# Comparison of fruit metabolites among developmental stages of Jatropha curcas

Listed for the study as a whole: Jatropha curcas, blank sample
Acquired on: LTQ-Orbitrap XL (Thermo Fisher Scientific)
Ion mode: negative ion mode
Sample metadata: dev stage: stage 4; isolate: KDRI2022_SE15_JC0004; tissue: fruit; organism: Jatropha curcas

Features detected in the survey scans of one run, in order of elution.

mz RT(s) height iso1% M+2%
784.093 1123 2.5e5 68 -
605.207 1123 2.2e5 - -
1448.787 1123 1.9e5 - -
911.202 1123 1.7e5 51 -
669.048 1123 1.6e5 - -
476.040 1123 1.0e5 - -
443.082 1123 9.8e4 35 -
635.087 1125 5.6e5 31 7
827.202 1125 3.0e5 34 -
164.951 1125 2.1e5 - -
571.045 1125 1.8e5 69 -
399.024 1125 1.2e5 - -
694.227 1125 9.8e4 - -
381.095 1125 8.1e4 - -
386.075 1125 7.8e4 - -
485.046 1125 7.6e4 54 -
565.087 1125 7.3e4 - -
387.165 1125 7.3e4 - -
1145.684 1127 6.0e5 - -
399.092 1127 4.4e5 13 -
1003.088 1127 2.1e5 44 -
413.097 1127 1.4e5 44 -
492.035 1127 1.3e5 - -
1037.072 1127 1.2e5 79 -
712.289 1127 1.1e5 - -
353.087 1127 8.4e4 - -
714.268 1127 8.3e4 - -
358.060 1127 8.0e4 - -
1147.072 1127 7.6e4 - -
702.195 1127 7.4e4 - -
365.160 1128 3.5e5 14 -
411.165 1128 2.5e5 21 -
384.078 1128 2.2e5 - -
593.149 1128 1.9e5 - -
1319.647 1128 1.5e5 81 95
1049.287 1128 1.4e5 45 57
208.063 1128 1.1e5 - -
692.093 1128 8.9e4 - -
178.051 1128 7.8e4 - -
416.088 1128 7.8e4 - -
